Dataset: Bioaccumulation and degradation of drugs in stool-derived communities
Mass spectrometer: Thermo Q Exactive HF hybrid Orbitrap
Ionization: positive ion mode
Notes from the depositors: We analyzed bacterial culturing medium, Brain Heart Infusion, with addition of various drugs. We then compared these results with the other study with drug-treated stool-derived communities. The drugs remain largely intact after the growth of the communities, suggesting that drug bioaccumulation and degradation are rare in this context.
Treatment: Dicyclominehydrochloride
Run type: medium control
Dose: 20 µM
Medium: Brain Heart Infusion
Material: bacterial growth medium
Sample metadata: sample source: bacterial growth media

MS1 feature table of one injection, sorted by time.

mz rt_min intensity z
222.6558 3.00 1.8e6 -
219.1341 3.00 1.6e6 -
375.1989 3.00 1.6e6 -
473.2725 3.00 1.3e6 -
416.2257 3.00 1.1e6 -
314.1462 3.00 8.9e5 -
578.7962 3.00 8.4e5 2
534.2526 3.00 7.7e5 -
267.1566 3.00 6.6e5 -
225.6449 3.00 6.3e5 -
406.1577 3.00 5.6e5 -
384.2060 3.00 5.2e5 -
388.2193 3.00 4.6e5 -
461.2723 3.00 4.5e5 -
464.1986 3.00 3.5e5 -
347.1929 3.01 3.6e6 1
266.1789 3.01 2.6e6 2
319.1615 3.01 2.0e6 -
251.1667 3.01 1.8e6 2
294.1484 3.01 1.6e6 -
416.2982 3.01 1.3e6 1
221.0770 3.01 1.1e6 -
489.2668 3.01 1.0e6 1
523.7531 3.01 9.7e5 2
662.3181 3.01 8.9e5 -
226.0824 3.01 8.5e5 -
233.1246 3.01 7.1e5 -
322.1547 3.01 6.7e5 -
376.1464 3.01 6.1e5 -
418.2297 3.01 5.8e5 -
211.6418 3.01 5.3e5 -
588.2931 3.01 4.8e5 1
291.1744 3.01 4.4e5 -
311.6872 3.01 4.1e5 -
458.2361 3.01 4.0e5 -
548.2943 3.01 3.6e5 -
405.7455 3.01 3.3e5 -
490.2502 3.01 3.3e5 -
349.1357 3.01 3.2e5 -
270.1199 3.01 3.1e6 1
208.6528 3.01 3.0e6 2
333.1884 3.01 2.1e6 -
338.5131 3.01 1.7e6 3
194.6497 3.01 1.5e6 2
388.2921 3.01 1.4e6 -
163.1079 3.01 9.1e5 -
244.1716 3.01 8.4e5 -
230.1683 3.01 7.9e5 -
349.2079 3.01 5.9e5 -
287.2445 3.01 5.7e5 -
279.6775 3.01 5.6e5 -
429.2460 3.01 5.4e5 -
294.6896 3.01 4.1e5 -
445.3138 3.01 4.1e5 -
459.3296 3.01 3.8e5 -
377.1307 3.02 4.3e6 1
649.8200 3.02 1.7e6 2
361.1832 3.02 1.6e6 -
467.7412 3.02 1.4e6 2
277.1509 3.02 1.3e6 -
346.2088 3.02 1.1e6 -
263.1611 3.02 8.4e5 2
654.3581 3.02 7.9e5 -
473.3451 3.02 7.1e5 -
409.7348 3.02 7.1e5 2
237.1760 3.02 6.6e5 -
244.1241 3.02 6.4e5 -
405.2104 3.02 6.4e5 -
374.2150 3.02 6.0e5 -
315.6880 3.02 5.3e5 -
287.1774 3.02 5.2e5 -
448.2397 3.02 4.4e5 -
418.2048 3.02 4.3e5 -
256.6448 3.02 4.1e5 -
323.2003 3.02 4.0e5 -
406.2188 3.02 3.8e5 -
411.2464 3.02 3.5e5 -
206.1270 3.02 3.5e5 -
342.1412 3.02 3.4e5 -
387.7128 3.03 2.3e6 2
205.1185 3.03 1.6e6 -
271.1039 3.03 1.3e6 -
551.2314 3.03 1.2e6 -
332.1932 3.03 1.1e6 -
213.2075 3.03 1.0e6 -
377.2032 3.03 9.5e5 -
215.6481 3.03 9.2e5 -
360.1989 3.03 8.2e5 -
414.2170 3.03 7.8e5 2
273.1738 3.03 7.6e5 -
618.3090 3.03 6.3e5 -
525.3148 3.03 5.1e5 -
363.1992 3.03 5.0e5 -
287.6728 3.03 4.9e5 -
298.6853 3.03 4.3e5 -
803.3790 3.03 4.2e5 -
408.2096 3.03 4.2e5 -
373.6831 3.03 3.7e5 -
98.5944 3.03 3.5e5 -
321.2086 3.03 3.4e5 -
